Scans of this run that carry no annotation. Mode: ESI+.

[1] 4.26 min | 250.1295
88.9687	17
90.9491	14
93.0372	30
106.9783	16
108.9627	11
114.9840	13
115.9855	25
116.9716	12
131.9756	13
132.9970	30
133.9932	14
134.9954	28
144.9993	11
148.9710	17
149.0157	19
153.0062	49
155.0195	26
156.0220	11
157.0061	14
158.0047	11
166.9473	34
169.0388	16
171.0142	100
172.0156	13
172.9861	18
175.0116	11
182.9774	14
184.9571	30
189.0294	19
191.9358	12
202.9654	33
204.9445	36
227.1105	15
232.9455	12
246.9365	20
246.9881	15

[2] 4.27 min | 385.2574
79.0244	4
91.0545	6
109.1131	3
120.0545	3
121.0311	3
125.0026	4
129.0716	4
133.1020	3
137.0116	7
139.0024	6
139.0292	3
140.0257	3
140.9945	4
145.0681	5
149.0035	3
152.0672	3
153.0043	5
155.0201	44
156.0245	7
156.9984	10
171.0165	100
172.0109	10
172.9883	3
177.0407	3
189.0228	3
194.0295	3
213.0071	3
214.9426	3
221.0755	3
251.1538	3
260.9635	4
267.1504	4
268.1541	3
276.8843	3
383.2691	5
383.3172	12

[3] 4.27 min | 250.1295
75.0272	32
77.0457	14
79.0200	16
90.9492	56
93.0385	53
97.9720	13
111.0490	17
113.9649	17
116.9746	10
123.9932	25
124.9949	13
130.9815	20
131.0025	19
131.9765	33
137.0098	16
140.9876	12
141.0064	10
142.0054	10
155.0203	77
156.0200	14
156.9991	28
166.9468	38
169.0390	10
171.0150	100
172.0105	23
172.9943	11
173.0190	10
182.9762	30
184.9573	27
186.9368	19
186.9619	12
202.9678	63
204.9476	18
208.9785	18
226.9471	15
244.9687	19

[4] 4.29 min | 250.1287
75.0288	20
77.0444	9
79.0243	11
88.9696	11
90.9490	35
93.0393	28
95.0175	12
95.0555	10
113.9644	8
123.9942	11
130.9970	17
131.9774	9
132.9984	47
137.0101	18
140.0032	11
153.0036	17
155.0190	42
156.0219	16
157.0040	14
166.9476	9
166.9846	11
170.9476	8
171.0155	100
172.0117	12
182.9753	8
184.9586	26
188.9545	10
189.0268	12
200.9807	9
201.9692	8
202.9676	15
204.9504	12
228.9610	10
230.9509	8
244.9636	20
246.9460	10

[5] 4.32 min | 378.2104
79.0562	13
90.9489	30
108.9602	32
126.9831	15
131.0006	36
134.9938	13
141.0031	10
145.0157	11
149.0120	33
151.9774	24
153.0018	11
165.0417	10
165.9714	16
166.0112	11
168.9827	10
170.9936	14
171.0137	23
172.9889	10
174.9913	22
179.0526	13
181.0538	19
183.0147	10
185.0222	12
187.0024	13
189.0115	14
191.0006	10
199.0096	12
199.0280	12
229.0702	10
269.0952	13
333.1462	10
337.1842	21
351.1604	14
353.1815	25
355.1931	100
356.1975	15

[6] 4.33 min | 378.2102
81.0706	13
88.9688	12
90.9488	20
91.0529	12
108.9587	9
126.9847	10
131.0030	17
131.9890	14
134.9953	16
140.9861	23
142.9767	9
146.9970	16
149.0062	16
154.0068	10
155.0140	11
157.0188	33
159.0143	12
163.0270	9
165.0021	16
166.9793	9
168.9980	10
171.0156	17
174.9935	17
178.9778	17
181.0175	9
183.9819	11
184.9929	10
189.0099	9
203.0154	9
224.0504	9
333.1563	16
335.1653	34
337.1784	12
353.1793	11
355.1948	100
356.1972	10

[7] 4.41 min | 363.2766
75.0314	3
85.0679	2
93.0381	7
119.0019	3
121.0142	3
131.9714	3
137.0085	18
153.0046	22
154.0074	2
155.0203	50
156.0190	5
156.9994	15
157.0202	3
158.0011	2
171.0155	100
172.0167	18
173.0871	2
189.0261	11
225.0922	2
250.1899	3
251.1540	7
267.1461	5
268.1551	2
301.0402	2
345.2325	2
345.2488	3
363.2798	5

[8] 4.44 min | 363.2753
75.0273	3
93.0368	6
94.0410	2
121.0138	3
137.0115	11
139.0237	4
153.0077	6
154.9901	2
155.0202	48
156.0249	5
156.9995	12
171.0154	100
172.0150	8
172.9973	4
173.0153	8
175.0097	5
363.2769	2

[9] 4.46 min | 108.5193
86.0093	22
87.0061	22
90.9055	9
90.9486	12
95.0147	25
96.0123	100
97.0128	14
98.0082	10
99.9470	11
105.0118	7

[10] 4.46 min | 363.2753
79.0209	3
93.0397	3
111.0511	2
137.0091	10
138.9899	4
139.0290	4
153.0051	10
155.0215	47
156.0226	5
157.0040	13
171.0154	100
172.0177	10
172.9979	4
189.0273	3
227.0227	4
251.1520	3

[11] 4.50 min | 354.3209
75.0276	7
76.0265	7
77.0089	7
77.0442	28
79.0230	100
81.0706	17
86.9746	14
93.0388	14
95.0200	34
97.0335	13
97.0453	9
102.0420	15
113.0268	12
114.0239	7
117.0750	24
135.0854	14
141.0655	10
145.1032	9
147.0838	6
148.0906	8
149.1076	8
161.0431	7
163.1520	7
167.1761	8
216.0502	7
231.1703	6
250.1430	10
252.1487	8
259.1574	9
289.2567	8
311.8563	6
331.2988	8
332.3090	7
349.3071	7
352.3970	8
354.3201	23

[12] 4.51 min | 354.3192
77.0062	9
77.0408	35
78.0110	10
78.0403	10
79.0224	100
80.0205	7
81.0017	18
91.0579	17
93.0410	20
95.0199	9
95.0887	7
97.0398	11
97.1008	9
102.0366	10
103.0572	16
109.1009	8
115.0598	9
117.0727	14
118.0791	7
136.0677	13
149.0145	10
149.0851	10
150.0922	10
166.9453	8
167.0089	9
174.9957	10
175.1132	9
225.1154	9
248.2041	8
254.1385	7
261.2191	8
266.2289	10
312.1504	10
313.2928	10
331.2993	53
354.3183	14

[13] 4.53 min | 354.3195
75.0279	16
77.0056	5
77.0435	12
79.0226	100
80.0216	9
81.0028	3
82.0670	4
93.0166	5
93.0387	19
95.0183	24
97.0358	4
100.9437	3
103.0599	3
113.0830	4
114.0222	4
117.0734	7
119.0540	6
124.0788	4
145.0525	5
154.9172	7
172.0818	3
175.1377	4
198.0909	5
203.0862	6
217.8708	4
246.9697	4
256.9411	4
275.9469	3
295.2078	6
313.2324	5
313.2980	3
313.3319	8
314.3039	11
331.3027	9
338.3398	4
354.3177	11

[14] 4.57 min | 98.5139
74.9375	6
87.0068	100
89.9542	30
90.9498	27
93.0153	21
96.0113	17

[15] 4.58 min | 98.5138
84.0020	15
87.0066	58
88.9540	17
89.9525	15
90.9493	88
92.9546	11
94.9470	6
95.0094	4
96.0116	100

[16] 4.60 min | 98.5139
84.0057	41
87.0062	32
87.0435	4
90.8865	3
90.9491	100
95.0134	13
96.0112	97

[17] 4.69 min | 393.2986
81.0674	12
94.0365	17
98.9869	12
115.9663	16
117.0584	21
117.9904	12
120.9567	12
121.0296	41
124.9998	9
125.0607	13
133.9881	14
140.9822	11
149.0246	88
150.0244	9
155.0169	14
160.0415	12
169.0163	10
169.9873	12
182.1188	12
185.0056	16
185.0850	11
214.9403	10
227.2072	13
236.8683	9
262.0301	20
264.1759	15
289.1426	8
301.1385	12
321.0801	10
324.3811	10
364.9854	11
366.8500	10
370.7679	9
375.9910	9
389.0270	9
393.2953	100

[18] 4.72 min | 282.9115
79.0239	10
90.9499	92
96.0226	9
107.9556	9
108.9578	34
113.9686	8
125.9768	9
128.9736	9
131.9809	13
162.0046	9
188.9223	11
190.8769	17
201.1478	13
206.8861	10
207.8681	13
207.8949	25
208.8814	12
209.8897	19
222.8782	12
224.1089	10
224.8745	15
226.8961	100
231.9022	8
236.8785	15
240.2756	12
240.8591	9
241.8820	9
243.8722	10
244.8963	12
246.8885	9
247.0551	18
249.9158	15
250.9086	11
254.8921	12
259.8994	11
281.0525	10

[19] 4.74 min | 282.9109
90.9512	100
102.9478	9
108.9325	9
108.9571	36
113.9635	13
116.9268	9
126.9708	7
129.9583	7
131.9771	16
168.0039	10
171.0656	8
174.9856	9
190.8796	10
196.9184	8
204.1358	10
208.8857	9
210.9024	18
212.9849	8
224.8760	13
224.9016	18
225.8953	8
226.8927	61
227.8937	28
228.8957	10
231.8975	12
236.8789	19
237.8740	7
241.2811	8
242.1154	10
245.8972	9
249.9086	13
254.8871	8
255.8953	9
259.8953	20
265.2496	11
281.0771	9

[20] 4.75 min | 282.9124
90.9488	34
100.9443	16
108.9592	40
110.9647	13
113.9651	9
126.0699	10
134.9816	12
157.0757	12
185.0861	11
190.8717	20
197.1052	10
206.8868	27
208.8861	35
209.8886	19
210.9453	11
221.0622	9
224.8808	19
224.9025	24
226.8947	100
227.8954	22
228.8985	10
229.9366	10
231.9066	13
236.8765	9
243.9040	10
244.0869	12
246.9096	11
249.9066	16
252.8929	10
254.8871	25
257.9065	9
258.9220	11
259.8966	44
261.8982	10
263.0875	12
281.1918	9

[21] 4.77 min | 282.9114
88.9527	13
90.9500	55
102.9470	15
108.9597	49
113.9670	10
115.9648	11
126.9656	8
131.9780	28
156.1746	12
165.0027	10
171.0039	8
178.1272	12
182.9932	14
189.8592	10
190.8725	18
191.8750	16
200.8651	18
204.8765	9
206.8767	8
206.9332	11
208.8850	58
209.8874	13
210.8990	11
211.9432	11
218.8667	23
224.8717	20
225.8998	12
226.8962	100
228.8995	12
229.8950	10
229.9138	11
231.8997	16
232.9074	24
236.8795	32
249.9121	22
259.9020	15

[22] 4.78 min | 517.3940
86.0855	5
122.1082	4
169.0347	18
179.0015	7
180.9982	5
182.9977	13
194.9990	7
196.9713	10
197.0114	61
198.0145	22
198.9913	42
199.9929	13
200.9722	5
201.0052	8
203.9216	6
210.9952	7
213.0076	100
214.0078	17
214.9878	39
215.0238	16
215.1042	6
217.0029	23
228.9549	5
229.0031	79
231.0165	27
232.9968	40
233.9948	18
247.0144	74
248.9896	13
295.1268	12
296.1185	7
302.2735	5
311.1190	5
314.0416	5
329.1352	5
515.3585	12

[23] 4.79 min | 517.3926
86.0978	5
180.9807	6
182.9984	12
183.1774	5
194.9952	17
196.9781	6
197.0125	100
198.0137	11
198.9926	30
200.9854	10
210.9905	13
213.0078	54
214.0104	13
214.9861	37
215.0186	15
215.9758	7
217.0022	29
218.0000	5
219.0005	4
229.0028	75
230.0062	10
231.0173	41
232.0155	8
232.9953	40
234.9989	20
247.0126	74
248.0156	26
248.9954	11
250.9921	5
295.1228	10
298.8207	4
309.1361	10
514.4182	5
515.3413	7
515.3681	8
517.3912	26

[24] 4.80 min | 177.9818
81.0701	11
91.0564	100
94.9002	9
109.0661	9
112.9119	9
119.0491	4
120.0511	7
120.9491	13
121.0792	8
132.9820	13
134.1026	12
135.0568	10
135.9292	23
140.0606	12
140.9530	9
141.9708	11
145.0916	13
149.9848	13
159.0581	9
164.0656	14
171.9440	15

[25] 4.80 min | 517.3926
93.0372	7
133.9718	6
169.0413	10
171.0147	5
179.0023	6
180.9804	6
182.9993	8
195.0036	8
196.9790	17
197.0124	69
198.0103	9
198.9928	33
199.9935	10
210.9836	7
213.0083	70
214.0083	8
214.9907	45
215.9888	9
217.0031	35
218.0017	9
218.9987	5
229.0018	76
230.0047	8
231.0184	40
232.0176	9
233.0002	57
233.9967	13
247.0140	100
248.0154	9
249.0075	18
295.1211	10
296.1258	8
297.1196	5
311.1178	6
515.3378	9
517.3964	21

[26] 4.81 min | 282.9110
88.9550	15
90.9500	65
91.0569	10
92.9499	9
101.9454	12
106.9635	11
108.9600	55
113.9648	12
129.9814	11
131.9731	20
133.9803	16
154.0759	12
158.0760	9
174.0846	9
184.0770	12
187.0082	10
188.9194	8
190.8740	23
204.8849	10
206.8693	9
206.8941	9
208.7746	11
208.8862	69
209.8924	24
224.8800	35
226.8975	100
227.8934	15
228.8984	10
231.9020	21
233.9034	11
236.8801	45
246.8996	14
247.8941	11
259.8961	36
264.2314	10
280.8116	10

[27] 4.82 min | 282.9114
83.0491	11
88.9534	21
90.9497	81
91.0573	10
100.9452	22
108.9612	29
118.0653	12
125.0592	15
126.9700	27
131.9783	38
171.0029	10
175.0564	10
179.0668	12
190.8724	19
192.8760	11
207.8847	12
208.8855	74
209.8954	12
210.8997	18
211.0779	12
216.9106	11
224.8821	17
225.9000	10
226.8481	11
226.8938	100
227.9023	19
228.8813	10
229.8864	11
231.9026	52
240.2619	12
241.0779	10
244.9034	24
249.9074	13
252.8951	12
254.8992	20
259.8914	16

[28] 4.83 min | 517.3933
81.0008	6
164.9873	8
180.9797	17
182.9987	16
183.9943	5
184.0781	6
194.9945	8
196.9852	6
197.0136	71
198.0110	10
198.9952	34
201.0079	16
202.0095	6
213.0060	77
214.0073	18
214.9407	5
214.9833	42
215.9841	8
217.0026	36
218.9966	8
229.0038	85
230.0051	19
231.0145	45
232.0254	5
232.9986	100
233.9974	15
234.9826	8
247.0151	81
248.0145	21
249.0018	14
252.0138	6
259.0204	8
311.1295	8
329.1244	8
515.3563	9
517.3878	24

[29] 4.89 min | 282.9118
79.0217	8
90.9488	56
92.9446	8
100.9449	14
102.9457	7
108.9600	43
109.9587	10
110.9585	9
113.9635	17
115.9644	7
124.9819	8
126.9697	9
131.9768	15
190.8775	24
206.8644	8
206.8949	10
208.8863	45
209.8853	10
210.9018	13
224.8978	12
226.8954	100
227.0065	8
227.8948	23
228.8974	15
231.9046	23
236.8777	26
239.1149	8
241.8856	11
242.8855	14
246.9115	9
249.9148	22
253.8996	8
254.8871	12
259.8998	23
261.8933	8
281.0392	9

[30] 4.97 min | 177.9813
91.0569	100
91.0764	15
92.0600	10
93.0601	16
94.9024	10
97.9701	8
113.9619	7
118.0303	4
118.0686	20
119.0496	26
120.0837	12
128.9629	12
134.0726	25
134.9731	14
135.0707	16
136.0901	10
137.0941	29
138.0991	9
142.9557	14
148.1162	23
149.9854	17
155.9337	11
160.0349	9
160.0684	15
163.0485	14
177.9813	5

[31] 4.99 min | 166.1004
82.0706	5
83.0593	11
85.9493	4
96.0565	3
101.9431	4
107.0602	6
119.9490	14
121.0772	3
122.0694	4
123.0817	6
124.0882	100
124.8736	2
125.0695	5
125.0947	12
126.0732	4
142.9678	5
143.9668	3
148.0929	6
149.0936	8
151.9586	4

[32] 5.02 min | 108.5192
86.0096	24
87.0071	54
87.0514	16
90.9026	15
90.9496	41
92.0498	12
95.0136	40
96.0116	100
96.1292	7
97.0122	14
104.0172	8
105.0149	72
106.0164	59

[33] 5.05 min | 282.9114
75.0259	14
87.0015	12
90.9499	100
92.9557	11
106.9620	12
108.9579	56
113.9634	9
120.0276	10
131.9765	33
133.9704	17
136.9902	11
149.9842	11
152.1452	13
154.1581	14
162.9693	11
186.8601	10
189.9276	14
190.8723	39
193.1317	12
200.1409	17
206.8949	23
208.8862	49
209.8796	17
224.9010	13
226.8931	68
228.8949	9
231.8992	19
233.8978	10
235.0329	12
236.8793	58
237.8828	10
240.2735	16
241.8834	28
249.9122	34
259.8932	23
260.8888	10

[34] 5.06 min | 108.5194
85.0097	12
87.0067	27
90.9489	29
93.0092	12
93.0598	12
95.0158	53
96.0126	100
96.0674	15
97.9531	8
99.9409	10
104.0179	13
105.0158	24
105.0417	5
106.0147	25

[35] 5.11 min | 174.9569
80.0523	11
90.9035	5
91.9048	12
92.9028	100
93.0469	7
99.9808	6
110.9120	4
116.0487	8
116.9734	7
118.9406	6
120.0657	9
120.9385	8
128.9262	37
129.0762	7
130.0666	10
133.9308	13
136.0893	10
146.9317	9
150.9405	18
151.0630	5
151.9391	36
159.0955	9
169.9468	11

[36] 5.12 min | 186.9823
90.9477	6
92.9644	14
95.0733	14
95.9532	15
105.9521	8
108.9629	15
116.9536	14
116.9738	33
117.9774	34
118.9488	14
118.9682	100
119.9761	23
128.9693	8
132.9494	12
139.9545	12
149.9625	15
150.9597	26
158.8727	7
160.0866	5
162.9837	12
179.7848	12

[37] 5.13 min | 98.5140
86.0113	9
87.0067	42
88.0091	7
90.9487	62
93.0093	11
95.0101	2
96.0121	100

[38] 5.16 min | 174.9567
91.9047	14
92.9038	100
93.0471	11
104.9467	10
108.9593	12
110.9120	29
116.9709	12
120.0538	21
120.0767	6
120.9063	12
132.9256	14
135.0557	14
135.0951	9
148.1125	23
150.9803	13
151.9418	43
152.1620	6
158.0707	12
166.0436	18
168.9548	13
169.9478	9
170.9505	8

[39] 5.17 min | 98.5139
78.0014	6
86.0086	6
87.0070	58
88.9550	5
90.9510	44
92.9516	12
93.9464	2
94.9463	6
95.0357	3
96.0111	100
97.0105	18

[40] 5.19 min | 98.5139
74.9384	4
84.0048	5
85.0079	7
86.0062	8
87.0053	41
88.9563	5
90.9490	45
91.9516	7
92.9482	4
93.0091	7
96.0107	100

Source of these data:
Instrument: maXis
Run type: pooled QC
Data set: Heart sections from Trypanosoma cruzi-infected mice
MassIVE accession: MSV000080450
